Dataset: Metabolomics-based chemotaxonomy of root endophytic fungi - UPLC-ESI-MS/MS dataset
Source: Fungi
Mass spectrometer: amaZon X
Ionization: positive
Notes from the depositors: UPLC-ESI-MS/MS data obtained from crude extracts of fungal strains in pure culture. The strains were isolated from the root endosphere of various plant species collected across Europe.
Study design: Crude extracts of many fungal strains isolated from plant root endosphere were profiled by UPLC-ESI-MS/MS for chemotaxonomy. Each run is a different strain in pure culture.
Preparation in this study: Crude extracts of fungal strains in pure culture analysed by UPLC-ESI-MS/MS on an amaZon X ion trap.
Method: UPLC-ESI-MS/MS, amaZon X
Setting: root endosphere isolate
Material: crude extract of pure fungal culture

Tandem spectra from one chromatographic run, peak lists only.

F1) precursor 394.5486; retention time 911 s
peak_mz: 134.1278, 135.1343, 252.1131, 282.1725, 308.2839, 322.2371, 323.2385, 324.2945
int: 1.00, 0.11, 0.04, 0.08, 0.02, 0.26, 0.44, 0.07

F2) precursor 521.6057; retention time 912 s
peak_mz: 239.0638, 270.3113, 450.3960, 461.3842, 462.2464, 475.3521, 502.3498, 503.3223, 504.3455, 505.3283
int: 0.39, 0.14, 0.12, 1.00, 0.28, 0.39, 0.25, 0.20, 0.25, 0.16

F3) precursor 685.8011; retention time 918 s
peak_mz: 405.2724, 415.2407, 428.9901, 552.7408, 640.2656, 641.3063, 666.6464, 667.3345, 669.3615, 681.4291
int: 0.28, 0.32, 0.21, 0.58, 1.00, 0.27, 0.20, 0.21, 0.17, 0.42

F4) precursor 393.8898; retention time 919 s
peak_mz: 199.0909, 211.0873, 251.1655, 252.1922, 267.1362, 268.1476, 269.1601, 270.1752, 309.2474, 335.2427
int: 0.07, 0.07, 0.07, 0.06, 0.20, 1.00, 0.32, 0.06, 0.06, 0.11

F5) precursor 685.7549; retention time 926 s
peak_mz: 389.2719, 397.8655, 432.3034, 473.3029, 512.1948, 617.2722, 640.4348, 649.2448, 681.7416, 683.4344
int: 0.38, 0.39, 0.47, 0.46, 1.00, 0.36, 0.67, 0.42, 0.48, 0.69

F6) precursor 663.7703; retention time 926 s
peak_mz: 495.2553, 496.2188, 551.2747, 552.2762, 553.2334, 607.3052, 607.8956, 608.2850, 609.2319
int: 0.16, 0.05, 0.64, 0.22, 0.04, 1.00, 0.03, 0.46, 0.06

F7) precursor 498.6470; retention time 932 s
peak_mz: 230.1499, 231.1349, 248.1270, 249.0967, 250.2397, 452.4013, 461.3325, 480.3193, 481.3362, 482.3575
int: 0.13, 0.20, 0.22, 0.17, 0.91, 0.16, 0.14, 1.00, 0.50, 0.28

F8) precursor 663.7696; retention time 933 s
peak_mz: 336.1648, 495.1790, 549.2637, 550.2426, 551.2517, 552.2853, 553.3104, 607.2909, 608.3038, 609.3320
int: 0.06, 0.10, 0.10, 0.05, 0.64, 0.26, 0.06, 1.00, 0.37, 0.07

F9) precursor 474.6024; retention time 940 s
peak_mz: 139.0488, 226.2638, 227.2312, 231.0925, 248.1364, 249.1251, 320.3184, 428.4099, 456.3630, 457.3483
int: 0.10, 0.95, 0.15, 0.15, 0.12, 0.16, 0.11, 0.10, 1.00, 0.34

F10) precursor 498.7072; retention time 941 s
peak_mz: 231.1240, 248.1318, 249.1225, 250.2090, 252.2892, 452.4239, 461.3477, 480.3124, 481.3241, 482.3559
int: 0.16, 0.21, 0.21, 0.71, 0.62, 0.24, 0.25, 0.69, 0.34, 1.00

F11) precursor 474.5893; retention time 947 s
peak_mz: 203.1123, 226.2476, 227.2186, 231.1439, 248.1403, 249.1632, 428.3945, 429.3874, 456.3633, 457.3430
int: 0.14, 1.00, 0.16, 0.23, 0.15, 0.16, 0.19, 0.11, 0.89, 0.29

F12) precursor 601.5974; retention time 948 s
peak_mz: 349.1718, 350.1309, 354.3312, 415.1950, 459.3929, 471.2727, 545.3275, 582.3732, 583.3032, 599.3950
int: 1.00, 0.13, 0.08, 0.05, 0.09, 0.04, 0.04, 0.05, 0.03, 0.26

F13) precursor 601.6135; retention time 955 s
peak_mz: 283.2937, 349.1395, 350.1353, 354.2985, 415.2130, 459.2931, 533.2729, 583.3201, 584.3463, 599.3900
int: 0.10, 1.00, 0.21, 0.11, 0.13, 0.06, 0.06, 0.06, 0.11, 0.12

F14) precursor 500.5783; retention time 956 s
peak_mz: 203.1226, 231.1343, 248.1409, 249.0986, 252.2660, 253.2268, 346.2888, 454.3476, 482.3743, 483.3472
int: 0.10, 0.15, 0.16, 0.14, 0.84, 0.16, 0.09, 0.12, 1.00, 0.37

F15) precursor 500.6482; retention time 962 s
peak_mz: 203.1424, 231.1393, 248.1448, 249.1062, 252.2372, 253.2397, 454.3900, 482.3448, 483.3217, 484.3815
int: 0.07, 0.15, 0.11, 0.13, 0.85, 0.18, 0.19, 1.00, 0.31, 0.10

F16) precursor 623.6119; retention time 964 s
peak_mz: 271.1044, 313.1792, 355.1732, 454.3620, 507.3995, 519.3417, 547.3998, 565.3412, 577.3973, 621.4493
int: 0.36, 1.00, 0.34, 0.51, 0.33, 0.30, 0.60, 0.69, 0.44, 0.68

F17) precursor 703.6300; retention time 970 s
peak_mz: 350.1817, 429.1360, 477.2518, 503.2069, 504.2351, 563.4818, 577.2233, 659.1841, 684.3293, 701.4160
int: 0.22, 0.20, 0.17, 1.00, 0.18, 0.39, 0.17, 0.15, 0.19, 0.73

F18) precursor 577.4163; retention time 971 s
peak_mz: 237.1167, 253.0902, 295.1713, 296.1810, 312.3117, 535.3354, 536.3049, 559.2635, 560.4534, 575.3359
int: 0.08, 0.16, 0.59, 0.08, 0.05, 1.00, 0.32, 0.07, 0.06, 0.85

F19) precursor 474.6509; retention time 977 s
peak_mz: 139.1153, 203.1082, 226.2497, 227.2115, 231.1253, 248.1499, 249.1281, 428.3459, 456.3642, 457.3160
int: 0.11, 0.10, 0.84, 0.14, 0.14, 0.11, 0.13, 0.13, 1.00, 0.30

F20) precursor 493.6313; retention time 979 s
peak_mz: 217.0990, 265.2182, 269.0809, 381.2535, 382.2290, 383.3277, 439.1214, 474.3624
int: 0.02, 0.03, 0.13, 1.00, 0.23, 0.05, 0.02, 0.02

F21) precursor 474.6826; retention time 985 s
peak_mz: 139.0891, 203.0940, 226.2594, 227.2442, 231.1354, 248.1196, 249.1188, 428.3654, 456.3599, 457.3482
int: 0.10, 0.10, 1.00, 0.11, 0.14, 0.09, 0.13, 0.12, 0.85, 0.29

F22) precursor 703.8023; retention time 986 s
peak_mz: 263.0146, 419.1308, 420.0038, 435.1993, 484.7430, 503.1707, 569.2856, 570.3188, 629.1145, 701.6828
int: 0.15, 0.62, 0.16, 0.12, 0.14, 0.24, 1.00, 0.24, 0.17, 0.30

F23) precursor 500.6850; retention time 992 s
peak_mz: 203.1657, 231.1432, 248.1585, 249.1656, 252.2680, 253.2774, 454.4352, 482.3441, 483.3321, 484.3134
int: 0.07, 0.10, 0.11, 0.10, 0.83, 0.16, 0.08, 1.00, 0.34, 0.08

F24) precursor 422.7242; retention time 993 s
peak_mz: 134.1430, 148.1135, 296.2073, 322.2170, 323.2808, 336.2424, 337.2126, 338.2599, 350.2464, 351.2733
int: 0.28, 0.11, 0.04, 0.09, 0.05, 1.00, 0.35, 0.06, 0.12, 0.08

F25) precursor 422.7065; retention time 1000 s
peak_mz: 134.1414, 148.1480, 296.2353, 322.2591, 336.2411, 337.2567, 338.2971, 350.2829, 351.2709, 364.3436
int: 0.13, 0.11, 0.03, 0.11, 1.00, 0.32, 0.05, 0.13, 0.14, 0.04

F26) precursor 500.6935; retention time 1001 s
peak_mz: 231.1266, 248.1785, 249.1300, 252.2666, 253.2249, 346.3369, 452.3795, 454.3666, 482.3587, 483.3487
int: 0.19, 0.13, 0.25, 1.00, 0.16, 0.08, 0.07, 0.17, 0.96, 0.44

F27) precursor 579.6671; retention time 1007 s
peak_mz: 255.0997, 296.3380, 297.1684, 298.1243, 314.3302, 535.3118, 561.3023, 562.5168, 563.4288, 577.3588
int: 0.14, 0.30, 1.00, 0.17, 0.14, 0.13, 0.13, 0.46, 0.22, 0.35

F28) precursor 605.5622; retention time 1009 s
peak_mz: 227.1309, 255.1600, 323.2839, 437.1588, 559.2881, 565.3000, 586.4358, 587.3494, 601.4186, 603.3444
int: 0.43, 0.15, 0.12, 0.16, 0.21, 0.12, 0.12, 0.15, 0.21, 1.00

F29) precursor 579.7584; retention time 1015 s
peak_mz: 239.1347, 296.3448, 297.2111, 314.3527, 315.2438, 507.2061, 560.4028, 562.5334, 563.5491, 575.2755
int: 0.09, 0.87, 0.44, 0.17, 0.05, 0.05, 0.05, 1.00, 0.41, 0.05

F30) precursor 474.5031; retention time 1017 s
peak_mz: 203.1020, 226.2650, 227.2845, 231.1123, 249.1516, 305.1799, 417.2064, 429.3054, 456.3534, 457.3366
int: 0.15, 0.81, 0.12, 0.12, 0.12, 0.12, 0.14, 0.15, 1.00, 0.46

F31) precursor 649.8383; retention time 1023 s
peak_mz: 296.3041, 297.2967, 308.3834, 324.3254, 326.3292, 339.2715, 353.3782, 354.2828, 517.1844, 631.6415
int: 1.00, 0.21, 0.06, 0.13, 0.18, 0.15, 0.11, 0.05, 0.05, 0.06

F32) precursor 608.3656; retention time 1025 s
peak_mz: 268.9308, 339.2361, 354.3495, 354.9900, 545.1953, 551.2870, 563.1965, 589.4800, 591.3844, 606.4600
int: 0.19, 0.08, 0.13, 0.51, 0.09, 0.17, 0.15, 0.13, 0.14, 1.00

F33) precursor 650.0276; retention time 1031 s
peak_mz: 296.2982, 297.3345, 308.2869, 324.3082, 326.2855, 339.3469, 353.3528, 354.3734, 631.6526, 648.3829
int: 1.00, 0.18, 0.04, 0.11, 0.11, 0.06, 0.12, 0.04, 0.06, 0.06

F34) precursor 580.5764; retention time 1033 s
peak_mz: 284.3209, 285.1872, 296.3420, 297.3095, 314.3276, 315.3391, 562.5932, 563.5764, 564.5839
int: 0.10, 0.02, 0.74, 0.19, 0.22, 0.05, 1.00, 0.49, 0.09

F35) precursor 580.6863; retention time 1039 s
peak_mz: 284.2866, 296.3358, 297.2862, 314.3315, 315.2701, 559.3296, 561.3329, 562.5532, 563.5806, 564.5966
int: 0.11, 0.92, 0.14, 0.23, 0.04, 0.02, 0.04, 1.00, 0.48, 0.16

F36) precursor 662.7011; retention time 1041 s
peak_mz: 336.1432, 337.1722, 449.2483, 450.2340, 495.2122, 549.2551, 550.2591, 551.2686, 607.2836, 608.2922
int: 0.55, 0.16, 0.23, 0.12, 0.10, 1.00, 0.24, 0.73, 0.83, 0.14

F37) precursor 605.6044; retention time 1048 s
peak_mz: 255.2805, 265.2348, 296.3277, 437.2192, 517.4685, 545.2977, 582.6259, 586.5304, 587.2595, 603.2631
int: 0.41, 0.39, 0.60, 0.52, 0.42, 0.51, 0.39, 1.00, 0.48, 0.43

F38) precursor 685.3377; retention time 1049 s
peak_mz: 355.0460, 356.0186, 429.0160, 430.0095, 431.0355, 640.3082, 666.6151, 667.5978, 668.5713, 683.3860
int: 0.18, 0.05, 1.00, 0.34, 0.23, 0.17, 0.79, 0.36, 0.09, 0.07

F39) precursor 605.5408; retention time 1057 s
peak_mz: 296.2930, 559.8835, 583.6118, 585.3419, 586.0287, 586.3330, 588.3767, 588.6296, 595.3907, 595.7944
int: 0.92, 0.53, 0.49, 0.57, 0.63, 0.72, 1.00, 0.52, 0.51, 0.67

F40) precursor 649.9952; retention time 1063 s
peak_mz: 296.3203, 297.2932, 308.2804, 324.2964, 326.3208, 338.3714, 353.3086, 354.3555, 631.6501, 632.6191
int: 1.00, 0.21, 0.05, 0.12, 0.16, 0.02, 0.09, 0.03, 0.09, 0.05

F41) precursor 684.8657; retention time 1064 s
peak_mz: 282.3217, 429.0533, 430.0812, 431.0480, 648.6105, 649.5806, 666.6195, 666.9485, 667.5921, 668.5850
int: 0.04, 0.15, 0.05, 0.04, 0.10, 0.03, 1.00, 0.04, 0.54, 0.09

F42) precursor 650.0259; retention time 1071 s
peak_mz: 296.3151, 297.3336, 324.2905, 325.3452, 326.3077, 327.3188, 353.3458, 354.3323, 631.6296, 632.6949
int: 1.00, 0.23, 0.16, 0.04, 0.19, 0.07, 0.11, 0.04, 0.05, 0.03

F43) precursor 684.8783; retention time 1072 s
peak_mz: 282.2863, 355.0433, 429.0454, 429.9856, 630.4891, 648.5812, 649.6180, 666.6605, 667.5638, 668.5676
int: 0.05, 0.03, 0.06, 0.03, 0.02, 0.11, 0.04, 1.00, 0.49, 0.15

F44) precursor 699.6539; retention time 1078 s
peak_mz: 357.2213, 429.2592, 600.4751, 601.4198, 654.1686, 676.2610, 681.2344, 681.4829, 682.2145, 682.5278
int: 0.36, 1.00, 0.17, 0.43, 0.36, 0.20, 0.16, 0.29, 0.16, 0.25

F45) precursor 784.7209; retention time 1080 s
peak_mz: 511.2818, 512.2059, 738.3406, 747.6435, 760.4397, 764.4811, 765.5251, 765.9440, 767.4714, 768.4267
int: 1.00, 0.26, 0.20, 0.21, 0.24, 0.49, 0.36, 0.29, 0.20, 0.28

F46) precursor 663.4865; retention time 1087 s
peak_mz: 336.1432, 495.2037, 549.2577, 550.2819, 551.2650, 552.2549, 607.2896, 608.2766, 647.3215, 648.3211
int: 0.13, 0.13, 0.15, 0.07, 0.61, 0.17, 1.00, 0.41, 0.10, 0.06

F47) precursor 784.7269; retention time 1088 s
peak_mz: 511.2738, 512.2606, 552.6737, 685.4174, 737.4821, 739.2202, 746.5730, 755.2716, 764.5551, 765.6033
int: 1.00, 0.47, 0.17, 0.38, 0.19, 0.17, 0.19, 0.19, 0.35, 0.21

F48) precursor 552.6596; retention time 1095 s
peak_mz: 359.9206, 361.8773, 362.8990, 471.7202, 472.7213, 474.1295, 491.2237, 491.8618, 492.6888, 493.1758
int: 0.14, 1.00, 0.11, 0.12, 0.12, 0.09, 0.09, 0.14, 0.16, 0.12

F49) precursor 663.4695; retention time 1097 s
peak_mz: 336.1811, 495.2391, 496.2461, 549.1342, 551.2350, 552.2543, 607.2981, 608.2648, 647.3361, 648.3802
int: 0.05, 0.16, 0.05, 0.07, 0.56, 0.18, 1.00, 0.26, 0.14, 0.07

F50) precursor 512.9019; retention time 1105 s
peak_mz: 455.2225, 473.1024, 485.1093, 485.8304, 486.2588, 490.3938, 491.7385, 492.0991, 492.6606, 495.1539
int: 0.84, 0.89, 1.00, 0.78, 0.87, 0.84, 0.85, 0.84, 0.83, 0.83

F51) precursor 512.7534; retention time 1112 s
peak_mz: 365.0375, 484.7220, 485.0321, 486.1539, 491.1273, 492.4992, 493.0321, 493.5433, 494.4167, 494.7610
int: 0.57, 0.69, 1.00, 0.67, 0.60, 0.71, 0.63, 0.63, 0.76, 0.69

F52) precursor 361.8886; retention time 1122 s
peak_mz: 199.9602, 261.9173, 287.0311, 289.9069, 317.9272, 320.0112, 321.0059, 335.1167, 339.7693, 343.8865
int: 0.41, 0.31, 0.18, 0.38, 0.15, 1.00, 0.35, 0.13, 0.13, 0.17

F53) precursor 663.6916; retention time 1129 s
peak_mz: 495.2172, 551.2786, 552.1387, 552.3743, 607.2732, 607.4276, 608.3206, 609.3173, 647.3727, 648.3312
int: 0.09, 0.77, 0.09, 0.07, 1.00, 0.12, 0.43, 0.07, 0.14, 0.12

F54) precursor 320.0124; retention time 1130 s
peak_mz: 162.0579, 165.0746, 237.9717, 244.8967, 255.9259, 288.0894, 290.1030, 291.1600, 293.8207, 297.8117
int: 0.32, 0.31, 0.19, 0.22, 0.46, 0.21, 1.00, 0.21, 0.46, 0.32

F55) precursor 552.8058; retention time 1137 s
peak_mz: 361.8602, 362.8424, 471.6714, 474.3349, 490.9616, 492.4263, 493.3429, 493.8234, 496.5109, 523.0569
int: 1.00, 0.12, 0.11, 0.17, 0.16, 0.11, 0.15, 0.16, 0.12, 0.10

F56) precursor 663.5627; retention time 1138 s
peak_mz: 495.1935, 496.1956, 551.2708, 552.2634, 607.2769, 608.2740, 615.7166, 616.5490, 647.3252, 648.3796
int: 0.11, 0.07, 0.67, 0.22, 1.00, 0.48, 0.06, 0.06, 0.17, 0.07

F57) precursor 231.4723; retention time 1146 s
peak_mz: 119.0721, 121.1466, 157.1591, 159.0956, 171.0531, 175.0412, 187.1082, 203.1449, 213.1162, 215.1773
int: 0.10, 0.25, 0.13, 0.18, 0.09, 1.00, 0.11, 0.52, 0.83, 0.09

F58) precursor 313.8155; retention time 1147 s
peak_mz: 117.1157, 123.1582, 135.0845, 150.9907, 165.1722, 221.2094, 257.2986, 294.8969, 296.3257, 304.8026
int: 0.36, 0.38, 0.49, 0.55, 0.39, 0.35, 1.00, 0.45, 0.84, 0.40

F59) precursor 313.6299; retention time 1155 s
peak_mz: 109.1290, 122.8652, 123.1136, 124.8662, 220.9909, 227.0841, 266.0544, 269.0845, 294.3344, 296.1784
int: 1.00, 0.60, 0.52, 0.32, 0.50, 0.48, 0.37, 0.53, 0.31, 0.40
